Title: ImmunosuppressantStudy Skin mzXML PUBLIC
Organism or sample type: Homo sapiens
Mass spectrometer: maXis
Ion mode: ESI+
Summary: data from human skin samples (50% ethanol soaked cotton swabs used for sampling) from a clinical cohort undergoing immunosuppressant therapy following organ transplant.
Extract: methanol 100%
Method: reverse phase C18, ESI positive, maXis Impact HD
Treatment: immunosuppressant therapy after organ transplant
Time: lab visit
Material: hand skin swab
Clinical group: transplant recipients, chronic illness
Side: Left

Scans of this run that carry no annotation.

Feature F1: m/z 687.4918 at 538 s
99.079/9
115.111/43
117.091/40
173.153/100
174.155/23
175.132/27
231.195/36
232.195/10
233.174/23
283.262/45
284.265/22
291.216/10
311.219/21
311.293/37
312.298/10
313.194/11
369.258/24
371.237/20
372.242/11
387.270/21
388.268/9
402.228/9
403.241/11
427.299/9
429.279/38
445.312/18
487.319/19
503.359/13
543.388/11
545.368/10
561.394/14
601.424/11
619.433/11
675.465/10
677.472/10
685.488/29

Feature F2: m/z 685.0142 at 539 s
100.086/6
115.078/7
115.111/26
116.118/7
117.090/47
139.077/7
159.137/7
173.153/100
174.156/14
175.133/24
175.175/6
231.196/24
232.198/7
233.172/24
283.260/21
284.265/8
291.218/8
311.217/16
311.294/20
369.255/14
371.239/10
372.240/8
387.269/14
401.227/15
427.299/16
429.275/16
445.311/10
485.341/10
487.323/8
503.350/12
543.389/6
545.359/12
561.387/9
601.428/14
617.431/8
683.473/12

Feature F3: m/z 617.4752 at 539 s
255.232/4
283.262/100
284.265/18
285.269/2
311.291/4
333.184/2
411.355/3
615.574/4

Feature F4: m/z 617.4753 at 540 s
95.086/3
227.196/3
239.235/2
255.228/3
283.262/100
284.265/15
285.267/3
311.292/9
359.218/3
395.366/2
411.361/4
412.361/2
615.578/4

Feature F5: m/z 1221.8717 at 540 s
89.063/2
147.049/2
178.116/3
221.240/2
223.081/4
237.223/2
255.232/4
282.794/2
283.113/2
283.177/2
283.210/3
283.263/100
283.870/2
284.266/37
285.266/5
286.190/2
311.293/7
312.295/3
327.287/5
355.279/2
415.337/5
416.341/3
465.260/2
698.979/2
825.519/3
827.127/2
846.999/2
1092.672/3
1151.762/2
1166.067/3
1216.920/6
1217.920/12
1218.920/14
1219.806/3
1219.925/5
1221.876/83

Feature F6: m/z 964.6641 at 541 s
89.060/6
117.089/3
133.085/7
135.116/2
157.084/3
166.087/3
177.111/5
210.113/4
221.138/4
239.153/3
239.233/5
265.161/2
281.244/3
283.173/3
283.263/90
284.265/23
285.268/7
311.292/100
312.296/26
313.299/3
327.286/4
329.237/3
331.171/3
333.192/3
377.211/7
387.267/3
421.241/3
455.294/3
924.080/3
924.321/3
924.559/3
961.670/6
961.792/3
962.190/3
962.647/3
964.664/10

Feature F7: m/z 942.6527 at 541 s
83.085/2
117.092/3
133.086/13
175.094/2
177.112/5
201.114/2
207.129/3
232.132/3
239.232/3
243.121/2
267.269/2
283.262/100
284.265/18
307.218/3
311.294/94
312.296/27
313.300/4
333.186/6
355.317/2
377.212/7
421.241/4
465.269/2
902.049/3
939.609/2
940.175/2
940.659/2
942.648/4

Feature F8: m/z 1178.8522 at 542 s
115.075/4
117.073/2
121.104/2
133.086/6
189.081/2
237.135/2
239.230/2
249.161/2
281.243/3
283.261/45
284.267/30
285.269/10
311.292/15
312.295/4
313.163/2
327.286/5
328.288/3
329.215/2
352.253/2
416.342/3
417.273/2
418.222/2
709.936/2
791.349/2
885.179/3
1093.064/2
1122.037/4
1122.083/2
1122.586/3
1173.898/5
1174.892/10
1175.756/2
1175.898/4
1176.807/4
1176.892/2
1178.851/100

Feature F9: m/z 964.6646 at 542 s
89.061/4
95.087/3
109.101/4
117.093/5
133.086/16
161.113/3
166.091/3
175.094/3
177.113/8
221.136/4
283.262/100
284.266/25
285.269/5
307.216/3
309.279/3
311.293/91
312.297/20
313.298/5
327.199/3
327.288/3
355.319/3
377.213/7
415.339/3
419.229/3
421.240/3
485.306/4
659.470/3
719.473/3
924.318/4
924.845/3
961.552/3
961.642/3
962.181/4
962.669/3
962.815/3
964.668/6

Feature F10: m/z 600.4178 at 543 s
107.049/2
283.262/19
284.266/6
317.171/16
318.174/5
411.360/100
412.364/28
413.365/5
600.417/22

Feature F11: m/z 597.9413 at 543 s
283.261/24
284.266/5
317.172/9
411.360/100
412.364/28
413.369/3

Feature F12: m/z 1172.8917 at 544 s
255.231/4
283.262/100
284.266/17
285.268/4
311.291/5
327.287/4
415.339/2
1172.890/11

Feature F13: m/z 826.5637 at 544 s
121.099/10
133.088/16
140.066/10
177.110/23
181.160/10
221.137/10
283.262/63
284.265/30
307.145/10
311.294/100
312.296/31
333.185/12
369.239/10
377.213/18
413.245/10
421.235/10
426.275/9
469.308/12
485.303/17
515.319/9
515.363/12
516.358/10
559.413/10
567.468/9
579.466/9
601.391/11
606.706/10
669.622/10
675.193/9
776.347/9
787.261/9
797.081/10
815.014/13
823.113/9
823.245/15
824.497/12

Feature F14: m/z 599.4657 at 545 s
283.262/18
284.266/5
317.171/17
411.361/100
412.364/32
413.368/4

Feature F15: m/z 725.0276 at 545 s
109.103/9
115.111/45
117.091/24
133.086/13
166.091/10
173.153/100
174.158/9
175.132/10
177.114/9
185.133/10
188.107/12
231.196/30
233.177/15
283.262/96
284.266/19
311.220/16
311.294/78
312.298/18
333.189/12
347.277/12
369.257/15
371.241/16
377.215/9
387.270/9
421.243/9
429.278/16
487.322/10
543.382/13
621.416/9
659.470/9

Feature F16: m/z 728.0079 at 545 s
89.060/1
115.111/3
117.091/2
173.153/10
185.134/2
214.156/2
231.197/2
243.174/1
283.262/7
284.263/1
311.219/2
311.294/7
312.302/1
313.197/1
369.260/1
371.240/3
387.268/1
429.284/2
430.290/1
485.342/1
487.324/2
503.352/1
543.382/1
544.390/1
601.424/1
725.589/2
726.495/1
728.008/100

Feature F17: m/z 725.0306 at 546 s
115.076/9
115.112/46
117.091/38
173.153/100
174.157/14
175.132/16
185.136/13
214.156/16
231.196/36
233.174/21
283.263/56
284.265/10
289.238/14
311.220/13
311.294/58
312.297/17
369.263/12
371.240/29
377.215/13
387.274/10
427.306/14
429.282/19
445.311/11
485.347/11
487.321/12
601.429/11
679.462/11

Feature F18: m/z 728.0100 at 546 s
115.112/2
117.091/1
173.154/7
174.158/1
185.135/1
214.157/1
231.195/3
283.264/2
284.267/1
311.218/1
311.295/3
313.199/1
347.277/1
369.265/1
371.242/1
387.274/1
427.301/1
429.283/2
445.312/1
447.294/1
487.326/1
725.587/1
726.503/1
728.011/100

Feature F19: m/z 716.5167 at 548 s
101.096/9
115.113/24
117.091/29
173.154/100
174.157/21
175.134/10
231.195/33
233.174/22
249.204/8
255.156/8
256.162/7
269.247/12
283.263/71
297.278/25
311.220/22
311.295/61
312.297/8
313.200/7
333.192/9
369.263/10
370.263/7
371.242/25
387.274/9
427.304/17
429.280/19
430.281/12
446.314/8
485.349/19
487.323/14
503.349/10
543.388/9
545.369/8
601.426/9
645.437/7
713.487/10
716.511/8

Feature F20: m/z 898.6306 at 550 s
87.045/2
89.059/3
95.085/2
117.091/5
133.087/5
177.111/4
203.127/2
283.263/93
284.267/24
285.270/3
311.294/100
312.298/21
313.300/5
327.289/2
333.189/3
377.214/6
421.242/5
898.627/11

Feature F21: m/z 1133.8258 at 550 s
133.091/2
255.235/4
256.239/2
283.263/83
284.267/39
285.268/9
311.295/7
312.295/2
327.293/3
415.343/2
1129.871/13
1130.876/8
1131.852/3
1131.882/2
1132.313/2
1133.826/100

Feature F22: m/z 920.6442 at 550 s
89.060/6
117.093/3
133.086/10
144.080/3
173.154/4
177.113/5
233.178/2
243.116/3
283.176/3
283.263/91
284.266/15
285.268/2
309.280/3
311.294/100
312.297/18
313.301/4
333.190/4
351.250/2
365.253/2
377.216/5
389.251/2
421.239/6
438.280/2
465.264/4
467.306/3
469.311/2
496.331/3
529.336/2
641.434/3
657.378/2
727.411/3
917.648/4
918.167/2
918.663/2
918.973/3
920.644/4

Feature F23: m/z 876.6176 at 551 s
117.092/2
133.086/5
177.111/3
221.141/2
283.263/93
284.266/23
285.270/2
311.294/100
312.298/25
313.299/2
327.289/2
333.187/3
355.322/3
377.213/4
421.236/2
873.091/2
873.641/2
874.141/3
874.632/3
876.616/10

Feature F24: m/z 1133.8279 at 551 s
89.060/3
117.094/2
173.152/2
255.231/3
256.235/3
283.263/95
284.161/2
284.267/52
285.273/11
286.271/3
311.294/8
312.301/5
327.288/4
415.340/3
900.621/2
901.102/2
1128.880/4
1129.713/2
1129.869/12
1130.874/10
1131.874/4
1133.827/100

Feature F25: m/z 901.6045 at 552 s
87.045/8
89.061/4
133.086/4
159.103/3
166.088/2
177.111/4
203.128/6
239.239/3
261.169/2
283.263/84
284.268/16
285.270/3
309.280/2
311.295/100
312.297/15
313.300/6
319.211/2
327.285/3
331.163/3
333.186/6
359.207/3
377.218/6
378.216/3
421.242/4
422.244/3
438.788/2
457.278/3
499.322/4
515.316/2
641.440/2
898.132/9
898.636/6
899.130/12
899.626/9
899.959/2
901.605/57

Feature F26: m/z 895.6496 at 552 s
87.045/4
89.062/3
117.092/2
133.086/6
175.131/3
177.113/4
203.127/3
283.264/100
284.266/19
311.294/95
312.298/19
313.301/3
333.187/2
377.214/4
421.241/3
895.661/3

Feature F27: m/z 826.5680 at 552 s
107.070/9
109.100/13
123.122/15
144.077/9
145.100/8
149.131/8
161.131/9
188.103/10
241.216/14
272.157/10
283.262/61
284.268/10
289.160/10
311.293/100
312.296/27
313.300/12
361.201/9
443.288/16
473.249/8
517.263/10
531.427/10
564.862/8
585.368/8
621.413/14
770.278/11
778.524/9
795.294/9
822.536/13
822.894/16
823.057/10
823.580/12
823.709/14
825.021/9
826.578/28

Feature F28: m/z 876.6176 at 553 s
133.087/3
177.111/3
283.262/100
284.266/19
311.294/93
312.297/21
313.300/3
333.186/3
377.213/5
421.240/4
873.601/2
873.640/2
874.137/3
876.616/8

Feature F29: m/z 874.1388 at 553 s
133.086/7
177.112/3
239.236/3
283.263/100
284.266/22
285.270/2
311.294/95
312.297/26
313.302/3
327.288/2
377.213/4
421.240/2
871.631/2
874.134/4

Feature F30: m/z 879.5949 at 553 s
133.087/3
177.112/3
283.263/100
284.266/27
285.270/5
307.715/2
309.278/2
311.293/84
312.298/29
313.298/3
333.186/6
355.322/2
377.214/5
380.741/2
421.240/4
505.334/2
554.370/3
876.113/8
876.211/2
876.615/8
877.119/10
877.621/6
879.594/55

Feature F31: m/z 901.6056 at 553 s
87.045/15
117.092/4
133.088/4
169.123/4
177.114/5
233.169/8
265.257/4
283.262/82
284.266/29
307.217/4
311.294/100
312.298/26
313.296/8
333.189/5
377.215/11
378.218/4
413.247/4
417.246/5
421.244/11
422.243/5
457.268/5
475.308/6
485.307/6
531.306/3
541.365/4
583.888/4
878.602/3
898.126/15
898.639/9
898.720/4
899.126/11
899.627/16
899.835/4
899.954/10
901.602/67

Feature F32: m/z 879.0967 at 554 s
177.111/4
283.264/100
284.267/26
285.269/5
291.220/2
311.295/98
312.298/31
313.301/4
333.189/4
377.216/6
399.237/2
409.266/3
421.242/6
438.283/2
485.308/3
525.353/2
554.367/2
612.409/2
853.583/2
876.119/8
876.616/10
877.116/5
879.095/73

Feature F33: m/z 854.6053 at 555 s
133.087/3
177.111/2
283.264/92
284.266/20
285.267/2
311.295/100
312.298/23
313.300/3
333.188/4
377.217/5
421.241/2
854.607/8

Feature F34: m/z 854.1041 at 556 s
133.086/3
177.112/2
283.264/100
284.267/20
285.271/3
311.295/98
312.298/25
313.301/3
333.190/2
377.214/4
421.241/3
854.103/8

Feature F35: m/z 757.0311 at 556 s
115.112/2
117.092/2
173.154/7
174.159/1
185.134/2
214.156/2
231.195/3
243.175/1
283.263/4
289.238/1
311.219/2
311.294/5
312.297/1
347.279/1
369.262/2
371.242/2
387.268/1
429.282/2
445.314/1
485.340/1
487.327/1
543.385/1
561.398/1
679.451/1
737.505/1
755.525/1
757.031/100

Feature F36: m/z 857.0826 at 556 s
283.263/92
284.266/24
285.270/3
311.295/95
312.299/25
313.301/4
321.230/2
333.190/4
377.215/6
421.242/3
455.296/2
854.100/7
854.604/13
855.106/10
857.084/100

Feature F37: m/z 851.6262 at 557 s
133.087/4
177.112/3
283.263/90
284.266/16
311.295/100
312.298/18
377.215/3
851.625/2

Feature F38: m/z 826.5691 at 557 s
89.058/4
95.086/2
110.106/3
117.091/2
133.086/9
161.117/2
177.112/5
177.140/2
281.252/2
283.262/95
284.265/9
309.279/3
310.277/2
311.224/2
311.294/100
312.298/16
313.293/3
327.285/2
355.319/2
371.316/3
377.213/3
487.279/3
650.589/2
659.444/2
663.698/2
695.111/2
715.498/2
757.037/3
770.510/2
779.285/2
822.570/5
823.239/4
823.552/4
823.632/2
824.533/2
824.585/3

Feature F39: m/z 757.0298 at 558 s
115.112/3
117.091/2
173.154/7
174.158/1
185.134/2
214.154/2
231.194/3
233.174/1
283.262/3
289.236/1
311.217/1
311.294/2
313.198/1
369.259/1
371.239/2
387.271/1
427.302/1
429.282/2
445.315/1
485.345/1
503.359/1
737.500/1
757.029/100

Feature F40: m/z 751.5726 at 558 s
115.112/42
117.091/27
157.121/6
173.154/100
174.157/12
175.133/14
185.133/6
214.156/10
231.195/45
233.174/20
283.264/24
284.266/10
289.237/14
291.216/7
311.219/15
311.293/22
312.298/7
313.198/5
369.261/15
371.237/12
387.270/9
427.304/11
429.281/16
445.313/6
485.344/7
487.322/11
503.356/9
561.395/8
601.425/7
619.435/8
659.463/5
737.501/7
